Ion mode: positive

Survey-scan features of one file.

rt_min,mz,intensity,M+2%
5.81,154.993,5.3e1,-
5.81,111.982,4.5e1,-
5.81,665.281,3.7e1,-
5.82,159.968,3.0e1,-
5.87,171.998,2.7e1,-
5.89,380.149,3.0e1,-
5.89,202.127,1.2e2,-
5.89,837.336,1.0e2,-
5.89,452.076,6.2e1,-
5.89,875.262,3.9e1,-
5.90,138.129,8.4e1,-
5.90,422.123,7.5e1,-
5.90,434.074,3.9e1,-
5.90,420.146,2.7e1,-
5.91,516.070,3.3e1,-
5.91,536.026,3.0e1,-
5.92,414.156,1.0e2,15
5.92,138.131,8.4e1,-
5.92,534.038,5.7e1,-
5.92,533.029,3.9e1,-
5.92,575.170,3.9e1,-
5.92,548.023,3.0e1,-
5.92,454.076,2.9e1,-
5.92,531.041,2.8e1,-
5.93,252.109,1.1e2,-
5.94,467.068,3.8e1,-
5.94,111.985,3.6e1,-
5.94,154.995,3.3e1,-
5.95,171.996,3.0e1,-
6.00,325.105,5.0e1,-
6.00,154.991,4.1e1,-
6.00,111.986,3.3e1,-
6.04,369.112,7.0e1,-
6.10,182.982,2.9e1,-
6.13,159.970,3.7e1,-
6.15,102.018,6.1e1,-
6.16,207.069,3.3e1,-
6.17,543.200,4.2e1,-
6.18,823.321,1.1e2,-
6.18,154.990,4.9e1,-
6.18,661.272,2.8e1,-
6.19,182.979,3.7e1,-
6.22,824.329,5.0e1,-
6.22,111.983,4.3e1,-
6.22,102.015,5.2e1,-
6.22,207.064,3.1e1,-
6.26,575.164,8.8e1,-
6.27,159.968,3.3e1,-
6.28,154.993,4.3e1,-
6.28,171.995,3.1e1,-
6.31,576.173,3.0e1,-
6.33,525.188,1.1e2,-
6.33,191.147,5.0e1,-
6.34,186.959,9.5e1,-
6.34,597.110,3.5e1,-
6.35,596.110,4.8e1,-
6.37,191.145,4.4e1,-
6.38,115.967,2.8e1,-
6.40,679.282,8.9e1,-
6.46,680.286,3.6e1,-
6.46,143.042,3.4e1,-
6.49,130.010,7.1e1,-
6.51,154.991,6.0e1,-
6.52,102.014,5.1e1,-
6.52,650.278,4.7e1,-
6.57,158.005,1.2e2,-
6.60,649.278,9.9e1,-
6.61,111.985,4.7e1,-
6.65,159.971,3.2e1,-
6.76,139.989,3.1e1,-
6.79,130.969,1.2e2,-
6.85,154.990,4.5e1,-
6.85,111.986,3.7e1,-
6.86,159.968,2.9e1,-
6.89,111.983,4.8e1,-
6.92,102.014,5.4e1,-
6.92,156.975,3.0e1,-
6.93,145.936,2.9e1,-
6.94,143.042,3.6e1,-
7.06,159.968,3.3e1,-
7.09,169.978,2.9e1,-
7.09,154.994,4.8e1,-
7.11,102.016,5.4e1,-
7.15,111.986,4.6e1,-
7.18,156.972,2.9e1,-
7.28,128.954,9.5e1,-
7.28,154.993,5.2e1,-
7.30,169.980,3.4e1,-
7.31,139.989,3.0e1,-
7.32,156.970,2.9e1,-
7.34,141.962,8.8e1,-
7.37,156.973,3.4e1,-
7.40,154.989,5.4e1,-
7.40,111.984,5.1e1,-
7.48,171.998,3.0e1,-
7.48,171.994,2.9e1,-
7.54,115.967,2.9e1,-
7.55,156.968,2.9e1,-
7.60,156.975,3.6e1,-
7.61,100.510,2.8e1,-
7.63,102.014,5.4e1,-
7.64,115.968,2.8e1,-
7.69,182.977,4.9e1,-
7.69,154.995,3.8e1,-
7.70,102.017,4.1e1,-
7.75,186.959,1.1e2,-
7.75,154.988,5.9e1,-
7.75,102.013,4.3e1,-
7.78,156.977,3.1e1,-
7.82,156.968,2.9e1,-
7.82,115.969,2.8e1,-
7.83,159.969,3.8e1,-
7.91,159.967,2.8e1,-
7.96,169.981,3.3e1,-
7.97,482.214,4.4e1,-
7.97,154.992,5.6e1,-
7.97,169.979,3.2e1,-
7.99,156.973,3.2e1,-
8.01,111.985,5.6e1,-
8.02,102.016,6.1e1,-
8.03,100.510,2.8e1,-
8.04,128.954,8.9e1,-
8.06,115.967,3.2e1,-
8.08,156.972,3.2e1,-
8.09,169.982,3.9e1,-
8.09,159.969,3.8e1,-
8.09,143.042,3.1e1,-
8.10,182.980,3.8e1,-
8.11,149.952,2.9e1,-
8.13,169.978,3.6e1,-
8.13,171.994,3.2e1,-
8.21,228.199,5.9e1,-
8.28,102.014,4.8e1,-
8.28,111.986,4.3e1,-
8.28,169.978,3.3e1,-
8.33,130.010,8.3e1,-
8.35,171.995,2.8e1,-
8.38,115.968,3.0e1,-
8.41,141.962,7.5e1,-
8.41,139.990,2.8e1,-
8.47,154.989,5.6e1,-
8.48,169.984,4.5e1,-
8.48,228.198,3.2e1,-
8.50,128.954,9.4e1,-
8.52,143.041,2.7e1,-
8.55,139.986,2.8e1,-
8.60,159.970,3.6e1,-
8.66,139.990,3.3e1,-
8.74,154.991,5.7e1,-
8.78,186.959,1.1e2,-
8.79,171.995,3.4e1,-
8.81,143.041,2.9e1,-
8.84,159.967,3.4e1,-
8.86,182.975,4.4e1,-
8.87,184.982,3.4e1,-
8.88,128.951,7.7e1,-
8.92,488.254,5.6e1,-
8.92,111.985,4.5e1,-
8.93,466.217,1.1e2,-
8.93,486.090,9.6e1,-
8.93,369.165,6.5e1,-
8.93,475.240,5.0e1,-
8.94,425.128,7.1e1,20
8.94,366.038,3.9e1,-
8.94,795.320,3.4e1,-
8.95,455.213,3.9e1,-
8.95,147.067,3.3e1,-
8.96,281.101,5.9e1,-
8.96,409.157,8.2e1,-
8.97,139.987,3.0e1,-
8.99,425.136,6.0e1,-
9.00,419.222,8.7e1,-
9.02,102.015,3.8e1,-
9.03,267.124,8.7e1,-
9.03,111.987,4.0e1,-
9.05,169.983,3.0e1,-
9.05,488.262,2.7e1,-
9.07,139.990,3.4e1,-
9.07,169.978,2.7e1,-
9.07,281.100,5.1e1,-
9.07,156.974,2.9e1,-
9.08,488.256,2.8e1,-
9.09,474.243,8.2e1,-
9.10,486.091,4.4e1,-
9.11,184.986,3.0e1,-
9.12,404.201,9.4e1,-
9.13,111.988,3.5e1,-
9.14,419.221,7.8e1,-
9.14,149.956,2.8e1,-
9.15,115.965,3.0e1,-
9.17,267.123,6.2e1,-
9.18,111.984,3.3e1,-
9.23,288.289,6.2e1,-
9.23,182.979,4.2e1,-
9.25,474.238,6.2e1,-
9.27,267.125,4.8e1,-
9.30,242.286,6.3e1,-
9.34,267.122,5.1e1,-
9.35,171.995,3.1e1,-
9.36,288.290,3.9e1,-
9.38,474.243,5.7e1,-
9.39,404.199,6.7e1,-
9.39,474.248,6.5e1,-
9.39,182.978,4.6e1,-
9.40,267.125,4.3e1,-
9.40,111.987,3.4e1,-
9.41,121.065,4.5e1,-
9.42,425.139,3.3e1,-
9.43,186.959,1.1e2,-
9.45,154.995,4.7e1,-
9.46,154.992,4.9e1,-
9.46,288.289,3.7e1,-
9.48,171.997,2.8e1,-
9.50,182.982,4.7e1,-
9.50,111.986,3.6e1,-
9.54,171.995,3.0e1,-
9.55,102.016,3.8e1,-
9.55,184.986,3.7e1,-
9.55,149.957,3.0e1,-
9.67,128.953,8.9e1,-
9.67,111.984,3.8e1,-
9.68,159.968,3.4e1,-
9.73,115.968,3.0e1,-
9.75,139.990,3.9e1,-
9.78,130.969,8.2e1,-
9.78,169.980,3.6e1,-
9.78,111.986,3.3e1,-
9.78,182.978,4.7e1,-
9.80,154.991,5.8e1,-
9.87,242.286,3.0e1,-
9.90,184.987,3.1e1,-
9.93,154.989,5.5e1,-
9.94,182.976,5.1e1,-
9.95,139.987,3.5e1,-
9.95,115.969,3.5e1,-
9.99,149.955,3.4e1,-
10.00,141.964,6.6e1,-
10.02,184.982,3.2e1,-
10.05,159.971,3.0e1,-
10.05,128.954,7.0e1,-
10.05,111.982,3.4e1,-
10.05,346.296,3.3e1,-
10.08,139.988,3.5e1,-
10.11,184.988,3.8e1,-
10.12,149.958,3.7e1,-
10.18,154.989,4.8e1,-
10.18,149.953,3.2e1,-
10.20,113.966,8.7e1,-
10.21,159.971,2.8e1,-
10.21,115.966,2.7e1,-
10.25,139.991,3.6e1,-
10.26,130.010,7.6e1,-
10.27,149.956,2.7e1,-
10.27,154.992,4.0e1,-
10.27,100.510,3.6e1,-
10.28,141.962,6.8e1,-
10.30,111.984,3.5e1,-
10.31,354.282,4.8e1,-
10.31,102.015,4.1e1,-
10.32,186.960,8.5e1,-
10.35,154.990,5.4e1,-
10.38,354.284,3.8e1,-
10.46,102.019,3.5e1,-
10.47,110.020,7.1e1,-
10.48,184.986,3.6e1,-
10.51,139.992,4.1e1,-
10.53,115.968,2.9e1,-
10.60,139.988,4.0e1,-
10.64,186.961,9.2e1,-
10.65,156.974,2.9e1,-
10.65,111.987,2.9e1,-
10.66,184.986,3.7e1,-
10.70,186.963,8.9e1,-
10.71,141.964,7.2e1,-
10.72,139.991,4.1e1,-
10.75,149.956,3.8e1,-
10.75,115.964,3.3e1,-
10.78,102.020,4.1e1,-
10.81,154.989,4.7e1,-
10.83,143.962,2.8e1,-
10.85,141.960,6.0e1,-
10.86,102.015,2.8e1,-
10.87,139.988,4.1e1,-
10.91,182.974,4.6e1,-
10.93,184.987,3.5e1,-
10.98,111.983,3.1e1,-
11.03,111.521,3.5e1,-
11.06,186.960,8.0e1,-
11.06,111.523,3.7e1,-
11.11,182.974,5.0e1,-
11.15,143.962,2.9e1,-
11.19,141.962,6.1e1,-
11.23,102.021,2.7e1,-
11.39,335.279,3.1e1,-
11.44,186.958,6.7e1,-
11.44,154.990,3.9e1,-
11.46,141.965,6.3e1,-
11.48,130.967,4.2e1,-
11.53,186.964,7.9e1,-
11.53,154.992,4.2e1,-
11.54,141.962,6.3e1,-
11.58,335.275,3.5e1,-
11.61,184.987,4.8e1,-
11.62,130.970,5.3e1,-
11.63,335.280,3.3e1,-
11.67,111.521,5.1e1,-
11.68,616.454,3.6e1,-
11.73,143.963,4.4e1,-
11.73,154.994,3.3e1,-
11.74,572.423,6.1e1,-
11.74,586.445,3.1e1,-
11.75,529.402,4.3e1,-
11.77,484.374,1.0e2,-
11.77,113.016,2.7e1,-
11.78,141.962,6.6e1,-
11.79,130.968,3.8e1,-
11.80,616.453,4.3e1,-
11.82,528.402,1.0e2,-
11.84,154.989,3.8e1,-
11.85,484.373,1.1e2,-
11.85,401.288,3.7e1,-
11.86,440.350,1.0e2,-
11.86,335.279,6.6e1,-
11.86,128.954,3.7e1,-
11.86,130.971,3.7e1,-
11.88,182.975,4.3e1,-
11.88,380.322,3.4e1,-
11.89,484.377,1.2e2,-
11.89,366.321,4.6e1,-
11.90,396.324,5.8e1,-
11.91,440.355,9.8e1,-
11.91,115.967,3.1e1,-
11.92,401.281,3.6e1,-
11.94,401.286,3.2e1,-
11.95,498.395,5.7e1,-
11.95,423.324,3.4e1,-
11.97,149.955,3.8e1,-
11.99,291.252,3.4e1,-
11.99,586.441,3.3e1,-
12.00,616.454,4.5e1,-
12.01,130.010,5.7e1,-
12.02,335.275,7.1e1,-
12.02,154.987,4.2e1,-
12.02,529.413,4.1e1,-
12.03,379.307,6.2e1,-
12.03,140.999,3.4e1,-
12.04,396.329,6.5e1,-
12.04,410.347,5.7e1,-
12.04,149.953,3.2e1,-
12.06,186.965,6.8e1,-
12.07,423.330,4.1e1,-
12.07,485.375,3.6e1,-
12.08,139.990,6.2e1,-
12.08,130.970,3.3e1,-
12.08,156.986,2.8e1,-
12.08,335.279,6.2e1,-
12.09,467.349,2.8e1,-
12.11,573.432,3.1e1,-
12.13,423.325,3.2e1,-
12.14,357.264,2.7e1,-
12.16,291.256,3.0e1,-
12.17,111.522,5.1e1,-
12.18,454.365,7.6e1,-
12.18,143.962,3.2e1,-
12.19,498.389,6.7e1,-
12.19,291.251,2.8e1,-
12.19,586.437,3.1e1,-
12.19,357.256,2.7e1,-
12.21,572.428,8.1e1,-
12.21,542.419,4.9e1,-
12.23,424.350,3.4e1,-
12.23,141.989,2.7e1,-
12.24,182.972,4.9e1,-
12.24,556.429,2.7e1,-
12.25,485.383,4.2e1,-
12.26,528.402,1.2e2,-
12.26,115.963,3.0e1,-
12.27,396.330,6.8e1,-
12.29,498.396,6.7e1,-
12.29,141.963,5.6e1,-
12.29,379.301,5.5e1,-
12.29,586.447,2.9e1,-
12.30,401.287,3.1e1,-
12.31,335.277,7.1e1,-
12.32,485.379,5.1e1,-
12.32,529.408,4.1e1,-
12.32,130.970,3.3e1,-
12.33,101.072,4.7e1,-
12.33,467.354,3.0e1,-
12.34,410.344,6.8e1,-
12.35,423.331,4.4e1,-
12.35,357.257,3.1e1,-
12.36,468.378,4.4e1,-
12.37,366.323,6.3e1,-
12.38,396.326,5.9e1,-
12.39,616.445,2.7e1,-
12.41,158.005,8.7e1,-
12.41,149.025,9.7e1,-
12.43,528.399,5.7e1,-
12.46,600.460,3.1e1,-
